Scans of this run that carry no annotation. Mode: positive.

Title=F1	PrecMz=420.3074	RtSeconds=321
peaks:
85.025|0.11,95.084|0.09,123.116|0.10,
135.128|0.10,175.117|0.12,186.088|0.12,
199.140|0.11,201.169|0.11,239.086|0.10,
250.143|0.10,327.178|0.10,372.047|0.12,
418.209|0.13,420.310|1.00

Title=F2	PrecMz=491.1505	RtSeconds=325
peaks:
105.033|0.16,149.061|0.19,150.061|0.04,
160.990|0.08,197.011|0.04,267.050|0.07,
285.065|0.04,334.096|1.00,335.096|0.08,
336.090|0.05,371.078|0.07,389.090|0.05,
475.106|0.15,476.109|0.05

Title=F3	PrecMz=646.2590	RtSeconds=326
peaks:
105.034|0.03,137.094|0.02,149.059|1.00,
150.063|0.11,315.122|0.38,316.127|0.09,
317.126|0.04,331.186|0.02,332.149|0.13,
333.153|0.02,337.104|0.49,338.112|0.03,
447.227|0.02,643.367|0.02

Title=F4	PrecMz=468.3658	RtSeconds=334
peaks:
94.075|0.14,109.090|0.11,141.018|0.25,
144.097|0.11,157.088|0.11,177.042|0.12,
249.130|0.13,257.224|0.24,307.264|0.18,
443.378|0.12,451.326|0.12,460.225|0.13,
462.269|0.14,468.367|1.00

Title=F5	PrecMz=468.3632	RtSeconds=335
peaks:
81.071|0.25,107.088|0.23,129.100|0.35,
144.099|0.28,157.083|0.21,187.147|0.20,
207.061|0.21,211.092|0.26,268.177|0.21,
279.233|0.21,291.182|0.21,395.254|0.21,
435.306|0.25,468.366|1.00

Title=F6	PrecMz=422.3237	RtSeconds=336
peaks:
85.030|0.17,93.077|0.17,97.095|0.16,
136.086|0.15,139.111|0.15,149.134|0.19,
209.118|0.16,232.108|0.17,247.166|0.17,
251.202|0.16,258.229|0.20,285.228|0.15,
363.257|0.15,422.325|1.00

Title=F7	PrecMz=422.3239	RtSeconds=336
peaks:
86.028|0.14,109.065|0.12,115.067|0.13,
144.098|0.13,213.131|0.11,244.209|0.10,
252.940|0.11,263.151|0.14,284.142|0.11,
297.141|0.13,302.181|0.11,320.294|0.23,
321.293|0.21,422.326|1.00

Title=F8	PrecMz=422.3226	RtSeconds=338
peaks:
85.028|0.06,95.088|0.07,135.119|0.05,
157.092|0.06,163.163|0.06,185.073|0.07,
225.146|0.05,235.124|0.05,317.077|0.05,
320.296|0.18,383.234|0.06,402.136|0.05,
407.320|0.07,422.328|1.00

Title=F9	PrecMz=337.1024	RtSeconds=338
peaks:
109.057|0.16,175.148|0.19,195.119|0.19,
209.132|0.16,257.068|0.15,281.152|0.13,
291.147|0.15,291.235|0.15,309.670|0.18,
321.157|0.15,321.246|0.24,335.213|0.14,
335.303|0.15,337.100|1.00

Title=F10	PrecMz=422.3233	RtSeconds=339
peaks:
91.044|0.08,95.088|0.08,109.105|0.07,
135.117|0.08,144.116|0.07,157.045|0.08,
157.093|0.09,171.077|0.08,320.290|0.09,
333.163|0.07,363.259|0.07,376.184|0.07,
420.288|0.10,422.326|1.00

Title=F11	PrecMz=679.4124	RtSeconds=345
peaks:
89.073|0.12,155.080|0.12,156.086|0.12,
165.130|0.12,173.088|0.11,176.148|0.12,
273.166|0.13,337.165|0.12,368.104|0.13,
491.315|0.14,515.312|0.12,642.377|0.11,
677.378|0.22,679.419|1.00

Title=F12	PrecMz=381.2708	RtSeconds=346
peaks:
83.062|0.22,84.042|0.21,109.063|0.21,
109.099|0.20,110.106|0.22,129.063|0.31,
130.048|0.40,147.115|0.20,149.129|0.21,
181.107|0.24,289.343|0.19,363.253|0.19,
379.248|0.24,381.270|1.00

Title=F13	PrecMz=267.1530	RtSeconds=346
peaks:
95.088|0.27,101.055|0.29,109.101|0.49,
111.119|0.24,113.967|0.17,151.125|0.21,
151.152|0.22,177.123|0.26,209.152|0.23,
210.121|0.17,222.061|0.19,235.161|0.25,
235.207|0.16,267.153|1.00

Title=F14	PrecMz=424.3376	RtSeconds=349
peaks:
85.021|0.31,85.035|0.35,109.101|0.33,
168.066|0.28,172.112|0.29,189.039|0.27,
209.150|0.28,227.087|0.27,229.069|0.32,
259.165|0.34,287.166|0.35,309.107|0.35,
422.323|0.45,424.341|1.00

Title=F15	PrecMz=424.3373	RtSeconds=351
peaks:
85.063|0.18,129.066|0.18,130.047|0.19,
161.132|0.18,162.094|0.18,189.037|0.22,
243.202|0.18,268.284|0.19,351.130|0.21,
369.143|0.19,405.159|0.25,422.193|0.21,
422.325|0.25,424.341|1.00

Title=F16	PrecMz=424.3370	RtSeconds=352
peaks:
95.086|0.15,109.100|0.18,149.136|0.16,
161.099|0.18,222.970|0.15,225.110|0.16,
263.242|0.17,283.183|0.16,387.143|0.27,
405.157|0.26,407.297|0.16,421.226|0.16,
422.328|0.23,424.339|1.00

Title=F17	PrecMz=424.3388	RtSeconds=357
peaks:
85.028|0.17,86.032|0.05,95.084|0.04,
123.116|0.04,125.059|0.05,163.075|0.05,
175.132|0.05,242.144|0.05,283.173|0.05,
355.149|0.04,369.133|0.04,405.164|0.05,
422.237|0.05,424.340|1.00

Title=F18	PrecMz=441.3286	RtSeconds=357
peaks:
101.072|0.41,109.107|0.29,129.065|0.26,
130.047|0.36,147.079|0.52,147.125|0.29,
173.057|0.38,277.255|0.26,294.292|0.26,
316.191|0.27,423.315|0.43,431.267|0.32,
439.292|0.33,441.329|1.00

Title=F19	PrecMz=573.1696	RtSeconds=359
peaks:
110.106|0.05,145.100|0.05,187.079|0.05,
227.118|0.05,231.050|0.05,235.085|0.07,
367.238|0.05,379.209|0.06,380.173|0.05,
381.093|0.05,451.238|0.05,553.339|0.06,
571.356|0.06,573.172|1.00

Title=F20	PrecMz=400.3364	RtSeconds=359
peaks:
85.030|0.23,109.061|0.19,206.088|0.27,
231.105|0.21,231.135|0.29,296.295|0.37,
326.160|0.25,339.246|0.21,341.265|0.33,
384.246|0.23,384.277|0.28,398.324|0.22,
398.329|0.25,400.337|1.00

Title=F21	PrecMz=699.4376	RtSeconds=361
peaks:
123.085|0.56,151.111|0.41,199.112|0.51,
233.232|0.41,239.161|0.42,249.111|0.44,
261.115|0.47,265.072|0.41,365.138|0.72,
423.287|0.42,436.296|0.42,514.302|0.41,
679.470|0.42,697.437|1.00

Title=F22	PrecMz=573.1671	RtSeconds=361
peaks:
105.070|0.05,119.090|0.05,165.049|0.05,
173.139|0.05,293.207|0.05,348.055|0.05,
365.136|0.19,374.224|0.06,387.316|0.05,
389.306|0.07,395.222|0.05,451.133|0.06,
543.272|0.05,573.170|1.00

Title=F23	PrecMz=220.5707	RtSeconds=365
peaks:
105.034|1.00,106.038|0.18,145.100|0.21,
160.988|0.21,161.094|0.21,163.003|0.35,
163.069|0.21,197.015|0.44,209.075|0.32,
215.020|0.61,216.027|0.30

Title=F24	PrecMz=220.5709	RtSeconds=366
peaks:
105.033|1.00,105.127|0.11,123.115|0.28,
150.988|0.25,160.995|0.20,161.099|0.16,
161.992|0.17,163.075|0.30,178.998|0.20,
180.004|0.17,197.012|0.23,200.060|0.27,
209.065|0.26,215.023|0.46

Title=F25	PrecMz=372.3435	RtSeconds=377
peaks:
85.028|0.17,105.070|0.20,125.099|0.16,
212.074|0.17,233.229|0.15,249.069|0.15,
269.273|0.19,275.250|0.17,283.262|1.00,
284.271|0.21,291.195|0.16,342.185|0.15,
358.701|0.20,372.341|0.59

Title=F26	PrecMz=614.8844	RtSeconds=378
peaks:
133.085|0.76,166.091|0.75,291.215|0.76,
327.214|0.68,419.210|0.59,446.259|0.60,
451.238|0.71,573.323|0.59,578.391|0.91,
578.437|0.60,595.405|1.00,596.357|0.62,
612.413|0.59,614.887|0.97

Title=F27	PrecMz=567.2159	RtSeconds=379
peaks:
111.079|0.10,125.096|0.11,251.161|0.13,
293.211|0.13,307.222|0.12,324.206|0.12,
347.117|0.19,385.269|0.11,390.686|0.12,
407.217|0.12,429.307|0.13,445.178|0.25,
533.375|0.10,567.223|1.00

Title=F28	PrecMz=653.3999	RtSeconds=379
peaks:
165.066|0.17,165.128|0.19,179.105|0.18,
203.147|0.20,221.154|0.19,323.210|0.18,
349.211|0.17,467.307|0.18,558.439|0.19,
619.415|0.24,637.421|0.20,650.403|0.20,
651.861|0.18,653.396|1.00

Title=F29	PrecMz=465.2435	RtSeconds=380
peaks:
231.032|0.10,250.118|0.09,257.261|0.10,
261.829|0.15,311.275|0.09,313.270|0.11,
323.178|0.09,385.292|1.00,386.295|0.26,
387.300|0.09,389.211|0.09,447.270|0.09,
459.004|0.19,463.271|0.21

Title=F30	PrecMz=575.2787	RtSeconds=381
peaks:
121.062|0.07,166.082|0.08,209.077|0.06,
225.092|0.09,287.145|0.14,305.131|0.06,
337.151|0.06,455.340|0.09,456.234|0.06,
475.207|0.06,493.080|0.07,573.344|0.10,
573.378|0.07,575.280|1.00

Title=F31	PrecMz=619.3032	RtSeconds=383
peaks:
203.139|0.05,274.059|0.05,300.212|0.04,
316.071|0.05,393.963|0.05,397.255|0.08,
407.248|0.05,499.358|0.17,500.357|0.09,
539.349|0.07,540.000|0.05,617.359|0.12,
617.441|0.05,619.309|1.00

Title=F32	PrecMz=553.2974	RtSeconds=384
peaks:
139.078|0.07,167.130|0.08,177.128|0.08,
208.111|0.07,213.128|0.07,217.065|0.07,
307.268|0.07,423.249|0.08,473.345|1.00,
474.351|0.23,475.343|0.07,547.339|0.08,
550.383|0.07,551.287|0.10

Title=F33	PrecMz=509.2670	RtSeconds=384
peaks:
85.104|0.09,183.096|0.11,199.089|0.10,
207.175|0.12,249.192|0.10,307.152|0.09,
337.100|0.11,339.289|0.11,367.326|0.16,
429.315|1.00,430.320|0.22,486.786|0.09,
507.324|0.24,507.358|0.14

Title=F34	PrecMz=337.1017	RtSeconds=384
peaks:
95.084|0.16,143.075|0.24,151.105|0.21,
172.120|0.25,203.114|0.15,267.150|0.21,
293.067|0.22,299.160|0.21,319.219|0.16,
319.276|0.20,321.250|0.17,325.221|0.18,
335.260|0.21,337.100|1.00

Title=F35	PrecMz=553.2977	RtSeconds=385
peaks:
109.101|0.09,157.086|0.09,167.109|0.12,
199.073|0.11,226.158|0.09,246.134|0.09,
401.263|0.11,449.924|0.12,471.349|0.11,
473.345|1.00,474.347|0.58,523.374|0.11,
537.314|0.16,551.354|0.28

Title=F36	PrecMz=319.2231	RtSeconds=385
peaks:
151.099|0.11,164.088|0.21,227.057|0.19,
241.148|0.23,251.825|0.29,265.247|0.22,
279.190|0.23,282.243|0.16,317.202|0.16,
319.222|1.00

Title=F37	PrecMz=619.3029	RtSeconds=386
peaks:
127.076|0.07,151.147|0.08,191.110|0.08,
239.090|0.08,254.156|0.07,283.144|0.08,
287.144|0.08,331.180|0.07,341.238|0.09,
371.241|0.07,499.362|0.13,539.403|0.07,
617.406|0.11,619.307|1.00

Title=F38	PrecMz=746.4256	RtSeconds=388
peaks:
85.102|0.11,121.065|0.13,183.099|0.11,
218.135|0.11,227.126|0.11,305.059|0.15,
473.213|0.12,483.363|0.20,484.360|0.17,
646.514|0.11,649.447|1.00,650.452|0.54,
651.456|0.21,725.427|0.11

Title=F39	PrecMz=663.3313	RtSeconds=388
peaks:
107.090|0.08,181.110|0.04,187.149|0.05,
295.202|0.05,353.155|0.04,441.247|0.07,
464.327|0.06,500.244|0.05,543.386|0.12,
544.373|0.06,562.390|0.05,633.355|0.05,
661.448|0.05,663.336|1.00

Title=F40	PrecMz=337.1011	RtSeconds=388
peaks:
165.123|0.10,173.099|0.21,201.132|0.34,
203.179|0.17,252.125|0.13,261.066|0.17,
291.192|0.20,319.216|0.16,319.284|0.17,
335.173|0.24,335.253|0.17,337.104|1.00

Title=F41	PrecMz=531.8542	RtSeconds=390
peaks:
89.064|0.56,133.086|0.70,139.111|0.72,
155.105|0.84,164.078|0.65,228.141|0.65,
257.270|0.81,267.140|0.63,285.020|0.60,
289.112|0.67,313.217|0.60,375.219|0.74,
497.295|0.79,529.369|1.00

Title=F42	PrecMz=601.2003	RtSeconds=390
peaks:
109.066|0.09,121.097|0.08,183.091|0.09,
183.145|0.10,222.159|0.15,233.081|0.17,
234.097|0.12,357.127|0.09,381.107|0.09,
415.252|0.15,518.374|0.16,550.309|0.10,
599.363|0.12,601.203|1.00

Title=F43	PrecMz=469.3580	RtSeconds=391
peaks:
99.117|0.50,101.078|0.68,113.133|0.52,
130.053|0.89,147.076|1.00,151.052|0.56,
175.067|0.58,221.140|0.55,242.052|0.48,
283.175|0.61,293.068|0.52,306.292|0.48,
359.196|0.56,451.348|0.97

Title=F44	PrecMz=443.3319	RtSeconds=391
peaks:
87.042|0.22,89.061|0.30,97.066|0.27,
111.083|0.22,168.110|0.27,176.146|0.25,
177.111|0.30,187.002|0.21,207.067|0.24,
255.154|0.23,266.243|0.22,289.038|0.21,
427.423|0.25,443.337|1.00

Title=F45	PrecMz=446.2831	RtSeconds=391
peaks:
85.100|0.24,89.061|0.37,133.086|0.34,
134.091|0.30,196.083|0.25,199.143|0.24,
237.086|0.24,333.187|0.53,363.812|0.26,
382.254|0.25,435.291|0.38,443.333|0.32,
444.335|0.32,446.289|1.00

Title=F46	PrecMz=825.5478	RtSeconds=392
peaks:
145.091|0.02,177.104|0.02,284.224|0.02,
473.353|0.03,489.339|0.02,543.352|0.02,
690.737|0.02,701.472|0.02,821.607|0.05,
822.612|0.04,822.931|0.02,823.414|0.03,
823.618|0.03,825.554|1.00

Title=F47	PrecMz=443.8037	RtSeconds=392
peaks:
98.106|0.83,125.061|0.83,133.113|0.85,
177.112|0.80,183.083|0.93,188.134|1.00,
229.042|0.77,351.206|0.83,406.811|0.90,
410.354|0.90,435.264|0.80,435.303|0.85,
436.262|0.83,441.349|0.80

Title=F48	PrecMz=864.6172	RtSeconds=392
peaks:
89.062|0.23,133.087|0.38,185.106|0.26,
221.138|0.40,290.157|0.26,417.273|0.29,
591.268|0.23,633.451|0.24,678.456|0.23,
694.894|0.24,795.558|0.23,861.510|0.23,
861.549|0.29,864.626|1.00

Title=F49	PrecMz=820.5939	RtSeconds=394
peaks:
133.085|0.40,169.193|0.21,223.136|0.27,
241.073|0.27,257.249|0.21,389.199|0.21,
430.279|0.25,641.847|0.22,774.332|0.24,
816.534|0.22,817.532|0.23,817.547|0.27,
818.586|0.25,820.603|1.00

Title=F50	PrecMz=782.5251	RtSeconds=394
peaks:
133.087|0.06,151.105|0.05,211.109|0.06,
211.138|0.06,214.118|0.05,215.235|0.05,
227.053|0.05,235.142|0.06,239.092|0.06,
303.138|0.06,367.180|0.06,543.383|0.05,
647.384|0.06,782.528|1.00

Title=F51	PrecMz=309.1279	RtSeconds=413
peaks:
137.131|0.04,145.107|0.04,175.151|0.03,
187.062|0.06,197.144|0.04,207.138|0.04,
217.194|0.04,231.177|0.05,249.868|0.03,
291.199|0.04,293.207|0.03,307.138|0.02,
307.224|0.03,309.129|1.00

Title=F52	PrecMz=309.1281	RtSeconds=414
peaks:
117.079|0.04,126.067|0.03,127.035|0.03,
163.148|0.04,165.102|0.04,167.066|0.03,
223.113|0.04,259.883|0.04,274.082|0.03,
289.204|0.03,307.125|0.03,307.193|0.03,
307.230|0.06,309.130|1.00

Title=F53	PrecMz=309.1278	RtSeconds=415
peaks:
93.068|0.03,97.070|0.04,157.101|0.04,
163.114|0.04,167.107|0.05,167.138|0.03,
179.140|0.03,195.134|0.03,196.034|0.03,
255.177|0.03,277.213|0.04,279.237|0.03,
300.172|0.03,309.132|1.00

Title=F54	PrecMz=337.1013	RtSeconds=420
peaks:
99.117|0.14,151.142|0.09,153.105|0.15,
161.094|0.10,177.131|0.15,211.023|0.08,
232.236|0.12,241.108|0.11,291.148|0.11,
297.050|0.11,319.184|0.16,319.252|0.09,
335.254|0.08,337.104|1.00

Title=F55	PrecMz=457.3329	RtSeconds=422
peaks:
125.094|0.79,162.995|0.81,235.201|0.76,
249.192|0.76,255.230|0.69,257.123|0.81,
305.285|0.69,334.262|0.86,345.219|0.67,
352.350|1.00,441.836|0.67,446.832|0.90,
455.231|0.81,455.316|0.93

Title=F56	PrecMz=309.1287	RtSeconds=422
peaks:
81.069|0.04,85.065|0.05,95.082|0.04,
111.107|0.05,145.103|0.05,151.165|0.05,
161.097|0.04,165.110|0.04,171.119|0.04,
261.224|0.04,277.227|0.04,307.229|0.06,
307.265|0.05,309.130|1.00

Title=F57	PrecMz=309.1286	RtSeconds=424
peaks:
95.090|0.04,131.087|0.03,132.833|0.03,
149.127|0.04,175.030|0.03,194.053|0.04,
213.859|0.05,219.207|0.02,275.268|0.03,
277.225|0.03,291.046|0.03,306.930|0.03,
307.293|0.03,309.130|1.00

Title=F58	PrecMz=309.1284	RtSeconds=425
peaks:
95.086|0.05,111.079|0.04,139.019|0.04,
165.829|0.03,183.867|0.05,185.157|0.03,
265.061|0.04,275.230|0.05,284.095|0.04,
288.077|0.04,293.196|0.04,307.225|0.04,
307.262|0.04,309.130|1.00

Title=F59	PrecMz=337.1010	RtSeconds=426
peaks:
176.079|0.16,193.124|0.15,260.885|0.13,
277.286|0.10,285.264|0.14,319.268|0.11,
333.689|0.10,335.174|0.12,335.254|0.68,
335.299|0.12,337.102|1.00

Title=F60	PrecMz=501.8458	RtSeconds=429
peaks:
95.091|1.00,99.119|0.80,171.080|0.77,
173.989|0.89,188.102|1.00,195.115|0.83,
255.126|0.97,257.163|0.97,263.037|0.80,
279.188|0.74,329.312|0.74,395.204|0.74,
490.279|0.94,494.353|0.86

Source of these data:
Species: Homo sapiens
Acquired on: maXis
Preparation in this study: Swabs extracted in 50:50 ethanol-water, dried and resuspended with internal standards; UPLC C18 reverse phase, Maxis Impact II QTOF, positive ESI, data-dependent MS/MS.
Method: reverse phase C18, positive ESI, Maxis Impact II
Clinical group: healthy
Material: skin swab, armpit
Time: Week 3
Dataset: Lululemon clothes study
Keywords: clothes, beauty
Accession: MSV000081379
